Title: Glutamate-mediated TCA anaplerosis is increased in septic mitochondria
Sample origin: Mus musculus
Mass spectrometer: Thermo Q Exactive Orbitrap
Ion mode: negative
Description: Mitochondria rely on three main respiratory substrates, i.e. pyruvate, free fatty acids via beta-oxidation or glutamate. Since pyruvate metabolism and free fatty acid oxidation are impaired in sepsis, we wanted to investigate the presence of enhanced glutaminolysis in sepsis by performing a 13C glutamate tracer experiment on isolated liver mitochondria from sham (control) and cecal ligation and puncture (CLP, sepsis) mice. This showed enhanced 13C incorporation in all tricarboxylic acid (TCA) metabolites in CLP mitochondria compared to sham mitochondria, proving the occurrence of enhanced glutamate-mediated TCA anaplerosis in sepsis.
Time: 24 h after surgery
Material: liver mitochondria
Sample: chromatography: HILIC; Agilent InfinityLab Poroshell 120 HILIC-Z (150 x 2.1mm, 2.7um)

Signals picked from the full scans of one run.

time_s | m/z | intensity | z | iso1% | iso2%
1615 | 239.166 | 2.1e5 | - | - | -
1615 | 196.098 | 2.0e5 | - | - | -
1616 | 167.108 | 2.3e5 | - | - | -
1616 | 312.292 | 1.4e6 | 1 | 21 | -
1616 | 312.183 | 3.3e5 | - | - | -
1617 | 191.108 | 8.4e5 | 1 | 11 | -
1617 | 254.177 | 3.1e5 | - | - | -
1617 | 310.203 | 2.4e5 | - | - | -
1617 | 353.282 | 2.6e5 | 1 | 27 | -
1618 | 367.298 | 2.2e5 | - | - | -
1618 | 87.045 | 4.2e6 | - | - | -
1618 | 155.108 | 3.5e5 | - | - | -
1618 | 299.187 | 2.4e5 | - | - | -
1618 | 434.268 | 2.2e5 | 1 | 27 | -
1619 | 374.246 | 7.7e5 | 1 | 20 | -
1620 | 264.198 | 2.7e5 | - | - | -
1620 | 169.049 | 8.1e5 | - | - | -
1620 | 227.130 | 2.9e5 | - | - | -
1620 | 395.329 | 2.7e5 | 1 | 27 | -
1620 | 303.006 | 2.4e5 | - | - | -
1620 | 251.052 | 2.2e5 | - | - | -
1621 | 318.185 | 4.2e5 | 1 | 23 | 33
1621 | 309.172 | 3.1e5 | 1 | 21 | -
1621 | 155.072 | 2.4e5 | - | - | -
1621 | 342.229 | 3.1e6 | 1 | 19 | -
1621 | 266.177 | 1.1e6 | 1 | 14 | -
1623 | 343.261 | 2.5e6 | 1 | 18 | -
1623 | 319.217 | 3.9e5 | 1 | 17 | -
1624 | 283.240 | 1.2e6 | 1 | 17 | -
1625 | 239.130 | 2.3e6 | 1 | 16 | -
1625 | 195.140 | 2.0e6 | 1 | 12 | -
1625 | 328.214 | 2.4e5 | 1 | 28 | -
1625 | 321.133 | 2.0e5 | - | - | -
1626 | 87.045 | 4.5e6 | - | - | -
1628 | 241.145 | 3.8e5 | - | - | -
1628 | 411.288 | 2.3e5 | - | - | -
1629 | 284.224 | 8.1e5 | 1 | 20 | -
1629 | 183.139 | 6.8e5 | 1 | 12 | -
1629 | 100.077 | 5.1e5 | - | - | -
1630 | 199.146 | 4.2e6 | 1 | 10 | -
1630 | 320.201 | 1.7e6 | 1 | 18 | 30
1630 | 269.188 | 1.3e6 | 1 | 17 | -
1630 | 183.187 | 1.2e6 | 1 | 10 | -
1630 | 227.177 | 1.0e6 | 1 | 14 | -
1630 | 309.180 | 1.0e6 | 1 | 14 | -
1630 | 181.171 | 3.8e5 | - | - | -
1630 | 512.409 | 3.6e5 | 1 | 31 | -
1630 | 444.334 | 2.5e5 | - | - | -
1630 | 171.151 | 2.3e5 | - | - | -
1630 | 278.177 | 2.1e5 | - | - | -
1630 | 294.172 | 2.1e5 | - | - | -
1630 | 330.229 | 3.9e5 | - | - | -
1630 | 697.539 | 2.2e5 | 1 | 40 | -
1630 | 305.165 | 2.1e5 | - | - | -
1631 | 400.327 | 4.3e5 | - | - | -
1631 | 391.184 | 2.1e5 | - | - | -
1631 | 167.108 | 2.1e5 | - | - | -
1632 | 216.161 | 5.3e5 | - | - | -
1633 | 339.302 | 2.9e6 | 1 | 23 | -
1633 | 399.324 | 1.9e6 | - | - | -
1633 | 380.168 | 2.7e5 | - | - | -
1634 | 298.164 | 6.4e5 | 1 | 16 | -
1634 | 435.249 | 2.1e5 | - | - | -
1634 | 353.245 | 2.1e6 | 1 | 20 | -
1634 | 299.235 | 1.5e6 | 1 | 18 | -
1634 | 375.279 | 3.3e5 | 1 | 23 | -
1634 | 428.314 | 2.1e5 | - | - | -
1635 | 280.193 | 1.8e6 | 1 | 17 | -
1635 | 208.135 | 4.2e5 | 1 | 16 | -
1635 | 377.295 | 2.4e5 | - | - | -
1636 | 237.150 | 1.7e6 | 1 | 16 | -
1636 | 276.161 | 1.2e6 | 1 | 22 | -
1637 | 401.340 | 1.5e6 | 1 | 23 | -
1637 | 348.219 | 4.3e5 | 1 | 21 | -
1638 | 194.155 | 1.2e6 | 1 | 12 | -
1638 | 367.261 | 3.9e5 | 1 | 22 | -
1638 | 87.045 | 4.8e6 | - | - | -
1638 | 140.108 | 2.5e6 | 1 | 9 | -
1638 | 266.213 | 2.1e6 | 1 | 17 | -
1638 | 326.234 | 1.8e6 | 1 | 19 | -
1638 | 309.172 | 4.4e5 | 1 | 17 | -
1638 | 302.190 | 2.7e5 | - | - | -
1639 | 280.120 | 2.0e5 | - | - | -
1641 | 157.124 | 2.3e6 | 1 | 10 | -
1641 | 239.127 | 3.4e5 | - | - | -
1641 | 200.166 | 2.0e5 | - | - | -
1641 | 227.166 | 2.4e6 | 1 | 14 | -
1641 | 341.245 | 6.9e5 | 1 | 18 | -
1642 | 281.224 | 1.5e6 | 1 | 19 | -
1643 | 306.208 | 3.9e5 | 1 | 19 | -
1644 | 256.193 | 1.7e6 | 1 | 14 | -
1646 | 389.292 | 2.0e5 | - | - | -
1647 | 265.229 | 4.6e6 | 1 | 18 | 1
1647 | 87.045 | 4.4e6 | - | - | -
1647 | 312.292 | 5.5e5 | 1 | 20 | -
1647 | 213.150 | 3.2e5 | - | - | -
1647 | 297.219 | 2.7e5 | - | - | -
1647 | 396.277 | 2.2e5 | - | - | -
1648 | 253.084 | 2.3e5 | - | - | -
1649 | 362.246 | 5.5e5 | 1 | 21 | -
1649 | 270.208 | 3.4e5 | 1 | 14 | -
1649 | 295.240 | 1.2e6 | 1 | 19 | -
1650 | 229.181 | 2.1e5 | - | - | -
1651 | 290.198 | 4.5e5 | - | - | -
1651 | 419.293 | 3.8e5 | 1 | 24 | -
1652 | 257.177 | 7.1e5 | 1 | 17 | -
1652 | 276.190 | 4.8e5 | - | - | -
1654 | 275.187 | 3.3e6 | - | - | -
1654 | 125.097 | 1.7e6 | - | - | -
1654 | 300.219 | 3.7e5 | - | - | -
1654 | 265.182 | 2.2e5 | - | - | -
1655 | 243.161 | 1.3e6 | 1 | 15 | -
1655 | 205.124 | 7.9e5 | 1 | 12 | -
1655 | 309.219 | 2.0e5 | 1 | 27 | -
1656 | 321.255 | 3.3e5 | 1 | 20 | -
1656 | 87.045 | 4.6e6 | - | - | -
1656 | 350.196 | 2.6e5 | - | - | -
1658 | 268.193 | 1.3e6 | 1 | 14 | -
1658 | 249.150 | 6.5e5 | 1 | 19 | -
1658 | 201.150 | 4.3e5 | - | - | -
1658 | 395.329 | 7.0e5 | 1 | 23 | -
1659 | 531.268 | 8.8e5 | 1 | 26 | -
1659 | 735.527 | 7.8e5 | 1 | 47 | 13
1659 | 757.508 | 3.7e5 | 1 | 52 | -
1659 | 368.259 | 3.6e5 | - | - | -
1659 | 699.535 | 2.4e5 | 1 | 45 | -
1659 | 471.247 | 2.3e5 | - | - | -
1659 | 430.257 | 2.2e5 | - | - | -
1659 | 449.265 | 4.1e6 | 1 | 23 | 4
1659 | 297.219 | 5.0e5 | 1 | 12 | -
1659 | 128.108 | 4.9e5 | - | - | -
1659 | 245.188 | 4.1e5 | 1 | 15 | -
1659 | 407.199 | 3.6e5 | 1 | 22 | -
1660 | 279.209 | 2.4e5 | - | - | -
1660 | 263.214 | 2.2e5 | - | - | -
1661 | 219.124 | 5.0e5 | - | - | -
1661 | 143.072 | 2.7e5 | - | - | -
1661 | 312.219 | 2.4e5 | - | - | -
1661 | 295.203 | 6.8e5 | 1 | 19 | -
1661 | 242.140 | 4.0e5 | 1 | 17 | -
1662 | 239.127 | 2.6e6 | 1 | 12 | -
1662 | 321.130 | 6.7e5 | 1 | 15 | -
1662 | 263.166 | 4.4e5 | 1 | 19 | -
1663 | 169.087 | 1.3e6 | 1 | 11 | -
1663 | 282.208 | 4.2e6 | 1 | 17 | -
1663 | 547.329 | 7.0e5 | 1 | 32 | -
1664 | 381.193 | 1.4e6 | 1 | 21 | -
1665 | 321.172 | 5.7e5 | 1 | 19 | -
1666 | 408.311 | 1.3e6 | 1 | 25 | -
1666 | 490.314 | 3.3e5 | 1 | 28 | -
1666 | 222.151 | 2.2e5 | - | - | -
1666 | 311.170 | 2.0e5 | - | - | -
1667 | 278.177 | 1.0e6 | 1 | 18 | -
1667 | 365.268 | 7.4e5 | - | - | -
1667 | 514.286 | 6.2e5 | 1 | 24 | -
1667 | 197.098 | 5.5e5 | 1 | 15 | -
1667 | 241.182 | 3.5e5 | - | - | -
1667 | 300.238 | 2.9e5 | - | - | -
1667 | 248.081 | 2.3e5 | - | - | -
1667 | 349.250 | 2.2e5 | - | - | -
1669 | 299.235 | 1.8e6 | - | - | -
1669 | 300.219 | 4.8e5 | - | - | -
1669 | 194.083 | 3.8e5 | - | - | -
1669 | 360.240 | 2.4e5 | - | - | -
1669 | 251.166 | 2.2e5 | - | - | -
1669 | 447.136 | 1.3e6 | 1 | 22 | -
1669 | 169.124 | 2.6e5 | - | - | -
1669 | 359.235 | 2.2e5 | - | - | -
1670 | 372.186 | 2.9e5 | 1 | 22 | -
1670 | 306.208 | 1.9e5 | - | - | -
1673 | 235.135 | 1.9e6 | 1 | 15 | -
1674 | 87.045 | 4.5e6 | - | - | -
1674 | 227.214 | 4.6e5 | 1 | 15 | -
1674 | 329.245 | 4.2e5 | 1 | 16 | -
1674 | 263.166 | 2.8e5 | 1 | 18 | -
1674 | 324.292 | 2.7e5 | - | - | -
1674 | 239.060 | 2.1e5 | - | - | -
1675 | 270.208 | 3.4e5 | 1 | 18 | -
1676 | 604.363 | 2.9e5 | - | - | -
1676 | 343.213 | 2.4e5 | 1 | 21 | -
1679 | 87.045 | 4.7e6 | - | - | -
1679 | 419.293 | 5.2e5 | 1 | 27 | -
1679 | 211.135 | 4.5e5 | 1 | 15 | -
1679 | 284.224 | 2.8e5 | 1 | 21 | -
1679 | 320.201 | 2.8e5 | - | - | -
1679 | 662.366 | 2.4e5 | - | - | -
1680 | 344.245 | 1.9e6 | 1 | 20 | -
1680 | 494.398 | 2.3e5 | 1 | 32 | -
1680 | 342.229 | 3.7e5 | 1 | 24 | -
1681 | 317.245 | 5.9e5 | 1 | 19 | -
1681 | 257.224 | 5.4e5 | 1 | 15 | -
1682 | 283.111 | 3.4e5 | 1 | 17 | -
1682 | 362.282 | 2.2e5 | - | - | -
1682 | 467.351 | 7.0e5 | 1 | 26 | -
1682 | 226.182 | 2.7e5 | - | - | -
1683 | 298.203 | 1.2e6 | 1 | 17 | -
1683 | 515.408 | 5.4e5 | 1 | 32 | -
1683 | 488.409 | 2.8e5 | 1 | 27 | -
1683 | 513.393 | 2.3e5 | 1 | 37 | -
1684 | 394.184 | 3.1e6 | 1 | 18 | -
1684 | 483.343 | 1.9e6 | 1 | 28 | 4
1684 | 565.346 | 6.9e5 | 1 | 35 | -
1684 | 298.164 | 4.7e5 | - | - | -
1684 | 562.453 | 4.6e5 | 1 | 36 | -
1684 | 412.269 | 4.4e5 | 1 | 24 | -
1684 | 284.185 | 3.4e5 | - | - | -
1684 | 356.206 | 2.9e5 | 1 | 21 | -
1684 | 352.173 | 2.9e5 | - | - | -
1684 | 315.155 | 2.8e5 | - | - | -
1684 | 434.176 | 2.7e5 | - | - | -
1684 | 476.187 | 2.4e5 | - | - | -
1684 | 380.168 | 2.2e5 | - | - | -
1684 | 241.073 | 2.0e5 | - | - | -
1685 | 255.234 | 4.1e6 | - | - | -
1685 | 126.129 | 1.5e6 | 1 | 7 | -
1685 | 461.361 | 5.8e5 | 1 | 21 | -
1685 | 531.403 | 3.3e5 | 1 | 30 | -
1685 | 751.523 | 2.6e5 | 1 | 47 | -
1685 | 383.256 | 2.0e5 | - | - | -
1686 | 483.153 | 2.8e5 | 1 | 25 | -
1686 | 325.149 | 2.7e5 | - | - | -
1686 | 626.428 | 2.3e5 | - | - | -
1687 | 431.222 | 4.6e5 | 1 | 21 | 28
1687 | 356.245 | 3.3e5 | - | - | -
1687 | 280.193 | 9.0e5 | 1 | 16 | -
1687 | 531.334 | 5.2e5 | 1 | 35 | -
1688 | 477.249 | 2.2e5 | - | - | -
1689 | 339.302 | 8.3e5 | 1 | 26 | -
1689 | 277.145 | 6.8e5 | 1 | 21 | -
1689 | 351.302 | 2.1e5 | - | - | -
1689 | 250.182 | 2.1e5 | - | - | -
1689 | 337.287 | 2.8e6 | 1 | 21 | -
1689 | 315.266 | 1.4e6 | 1 | 18 | -
1689 | 290.177 | 5.2e5 | 1 | 19 | -
1689 | 285.117 | 3.3e5 | 1 | 21 | -
1689 | 439.308 | 2.1e5 | - | - | -
1690 | 206.156 | 1.1e6 | 1 | 15 | -
1690 | 365.246 | 4.4e5 | 1 | 21 | -
1690 | 233.155 | 2.7e5 | - | - | -
1690 | 341.318 | 2.1e5 | - | - | -
1691 | 393.229 | 2.7e6 | 1 | 23 | 2
1692 | 193.124 | 4.7e5 | - | - | -
1693 | 242.140 | 3.9e5 | 1 | 16 | -
1693 | 281.224 | 3.6e5 | 1 | 17 | -
1693 | 143.072 | 3.0e5 | - | - | -
1693 | 395.366 | 1.9e5 | 1 | 34 | -
1693 | 293.188 | 1.9e5 | - | - | -
1694 | 297.219 | 7.8e5 | 1 | 17 | -
1696 | 357.313 | 3.6e5 | 1 | 26 | -
1697 | 381.277 | 1.5e6 | 1 | 21 | -
1697 | 499.308 | 2.5e5 | 1 | 29 | -
1697 | 171.139 | 9.5e5 | 1 | 11 | -
1697 | 215.166 | 6.6e5 | 1 | 14 | -
1697 | 241.182 | 5.0e5 | 1 | 13 | -
1697 | 359.185 | 4.0e5 | 1 | 22 | -
1699 | 408.311 | 3.4e5 | - | - | -
1699 | 312.266 | 2.6e5 | - | - | -
1699 | 255.240 | 2.4e5 | - | - | -
1699 | 299.027 | 2.0e5 | - | - | -
1699 | 326.307 | 4.7e6 | 1 | 22 | 2
1699 | 351.266 | 5.6e5 | 1 | 21 | -
1700 | 271.192 | 7.1e5 | 1 | 18 | -
1700 | 279.245 | 5.1e5 | 1 | 19 | -
1701 | 269.132 | 3.2e5 | 1 | 22 | -
1701 | 255.226 | 4.7e5 | - | - | -
1702 | 352.250 | 2.2e5 | - | - | -
1703 | 329.249 | 9.7e5 | - | - | -
1703 | 255.240 | 4.1e5 | - | - | -
1704 | 256.229 | 4.9e6 | 1 | 17 | -
1704 | 491.348 | 1.1e6 | 1 | 26 | -
1704 | 741.617 | 3.1e5 | 1 | 47 | -
1704 | 254.213 | 2.3e5 | - | - | -
1704 | 279.208 | 2.2e5 | - | - | -
1704 | 458.406 | 2.1e5 | - | - | -
1704 | 172.135 | 1.1e6 | 1 | 9 | -
1704 | 192.140 | 9.6e5 | 1 | 13 | -
1704 | 273.227 | 6.5e5 | - | - | -
1704 | 337.250 | 3.1e5 | 1 | 22 | -
1704 | 243.197 | 2.7e5 | - | - | -
1704 | 212.166 | 2.6e5 | - | - | -
1705 | 364.211 | 6.8e5 | 1 | 19 | -
1705 | 401.340 | 3.9e5 | - | - | -
1705 | 463.319 | 2.0e5 | 1 | 41 | -
1706 | 272.224 | 3.8e6 | - | - | -
1706 | 285.127 | 2.5e6 | 1 | 14 | -
1706 | 358.261 | 3.9e5 | 1 | 23 | -
1706 | 170.119 | 3.8e5 | - | - | -
1706 | 687.566 | 2.4e5 | 1 | 41 | -
1707 | 277.145 | 1.1e6 | 1 | 20 | -
1707 | 226.182 | 3.8e5 | - | - | -
1707 | 315.137 | 2.8e5 | - | - | -
1707 | 330.253 | 2.3e5 | - | - | -
1707 | 182.155 | 2.1e5 | - | - | -
1707 | 215.166 | 4.1e5 | - | - | -
1707 | 366.196 | 3.3e5 | - | - | -
1707 | 308.200 | 2.9e5 | - | - | -
1708 | 255.226 | 1.0e6 | - | - | -
1708 | 249.154 | 5.7e5 | - | - | -
1708 | 239.166 | 4.5e5 | 1 | 14 | -
1708 | 353.282 | 3.4e5 | 1 | 26 | -
1708 | 519.151 | 2.1e5 | - | - | -
1708 | 359.256 | 2.0e5 | - | - | -
1709 | 497.169 | 1.7e6 | - | - | -
1709 | 457.402 | 7.8e5 | - | - | -
1709 | 208.098 | 3.6e5 | - | - | -
1710 | 220.084 | 3.7e5 | - | - | -
1710 | 374.202 | 4.1e5 | 1 | 21 | -
1711 | 367.261 | 2.1e6 | 1 | 20 | -
1711 | 498.172 | 4.4e5 | - | - | -
1711 | 214.145 | 2.2e5 | - | - | -
1711 | 419.240 | 1.7e6 | 1 | 22 | -
1712 | 445.201 | 9.5e5 | 1 | 26 | -
1712 | 615.459 | 3.9e5 | 1 | 43 | -
1712 | 267.114 | 2.8e5 | - | - | -
1712 | 288.219 | 4.0e5 | 1 | 19 | -
1712 | 641.419 | 3.0e5 | - | - | -
1712 | 421.156 | 2.5e5 | - | - | -
1713 | 255.162 | 2.4e5 | - | - | -
1714 | 441.335 | 3.6e5 | 1 | 23 | -
1715 | 491.348 | 4.1e5 | - | - | -
1716 | 248.081 | 1.0e6 | 2 | 28 | -
1716 | 741.617 | 2.8e5 | 1 | 41 | -
1716 | 352.159 | 2.1e5 | - | - | -
1716 | 395.208 | 3.3e5 | - | - | -
1717 | 311.307 | 4.7e5 | 1 | 19 | -
1717 | 285.272 | 2.5e5 | - | - | -
1718 | 308.224 | 5.9e5 | 1 | 21 | -
1718 | 506.327 | 3.5e5 | - | - | -
1718 | 327.218 | 3.1e5 | - | - | -
1718 | 351.221 | 3.1e5 | - | - | -
1718 | 285.208 | 2.7e5 | - | - | -
1718 | 313.192 | 2.4e5 | - | - | -
1718 | 687.566 | 2.0e5 | 1 | 37 | -
1718 | 257.176 | 3.0e5 | - | - | -
1718 | 451.363 | 2.7e5 | - | - | -
1718 | 315.137 | 2.6e5 | - | - | -
1718 | 556.460 | 2.4e5 | - | - | -
1719 | 309.242 | 4.8e5 | - | - | -
1719 | 553.460 | 4.0e5 | 1 | 31 | -
1719 | 214.145 | 3.1e5 | - | - | -
1719 | 653.620 | 2.7e5 | 1 | 61 | -
1719 | 367.261 | 3.4e6 | 1 | 21 | -
1719 | 353.282 | 4.5e5 | 1 | 22 | -
1719 | 340.211 | 3.9e5 | - | - | -
1719 | 413.303 | 2.1e5 | - | - | -
1719 | 646.578 | 2.1e5 | - | - | -
1719 | 381.263 | 2.0e5 | - | - | -
1720 | 87.045 | 4.9e6 | - | - | -
1720 | 279.208 | 1.0e6 | 1 | 19 | -
1720 | 95.952 | 3.8e5 | - | - | -
1720 | 311.224 | 3.4e5 | - | - | -
1720 | 148.053 | 2.6e5 | - | - | -
1720 | 163.061 | 2.2e5 | - | - | -
1720 | 338.240 | 2.4e6 | - | - | -
1720 | 284.268 | 2.3e6 | - | - | -
1720 | 255.227 | 2.3e6 | 1 | 24 | -
1720 | 309.154 | 1.7e6 | 1 | 20 | -
1720 | 385.224 | 1.2e6 | 1 | 19 | -
1720 | 320.224 | 3.1e5 | - | - | -
1720 | 168.103 | 2.0e5 | - | - | -
1720 | 357.240 | 2.0e5 | - | - | -
1721 | 414.360 | 3.2e5 | 1 | 30 | -
1721 | 223.182 | 2.7e5 | - | - | -
1721 | 675.532 | 2.1e5 | - | - | -
1722 | 276.161 | 6.3e5 | 1 | 22 | -
1722 | 277.181 | 5.8e5 | 1 | 18 | -
1722 | 183.139 | 2.9e5 | - | - | -
1722 | 263.213 | 2.0e5 | - | - | -
1722 | 255.249 | 3.9e5 | - | - | -
1722 | 299.271 | 3.9e5 | - | - | -
1722 | 437.326 | 2.6e5 | - | - | -
1722 | 321.135 | 2.0e5 | - | - | -
1723 | 171.139 | 3.3e6 | - | - | -
1723 | 302.234 | 1.9e6 | 1 | 18 | -
1723 | 255.242 | 1.7e6 | - | - | -
1723 | 204.176 | 5.6e5 | 1 | 16 | -
1723 | 467.351 | 2.0e5 | - | - | -
1723 | 533.456 | 2.5e6 | 1 | 36 | -
1723 | 323.221 | 3.3e5 | - | - | -
1724 | 359.292 | 2.3e5 | - | - | -
1724 | 427.319 | 2.2e5 | - | - | -
1724 | 298.203 | 6.3e5 | 1 | 16 | -
1724 | 208.135 | 2.5e5 | - | - | -
1724 | 266.213 | 2.4e5 | - | - | -
1724 | 253.182 | 2.1e5 | - | - | -
1725 | 457.282 | 8.5e5 | 1 | 27 | -
1725 | 313.239 | 7.5e5 | - | - | -
1725 | 140.108 | 5.0e5 | - | - | -
1725 | 777.583 | 3.5e5 | - | - | -
1725 | 750.564 | 3.3e5 | - | - | -
1725 | 287.224 | 2.5e5 | - | - | -
1725 | 254.049 | 2.4e5 | - | - | -
1725 | 774.563 | 2.0e5 | 1 | 52 | -
1725 | 258.241 | 1.9e5 | - | - | -
1725 | 367.298 | 1.9e5 | - | - | -
1726 | 256.425 | 2.3e5 | - | - | -
1726 | 339.244 | 2.2e5 | - | - | -
1726 | 281.224 | 2.6e5 | - | - | -
1727 | 253.143 | 5.8e5 | 1 | 17 | -
1727 | 539.506 | 3.8e5 | - | - | -
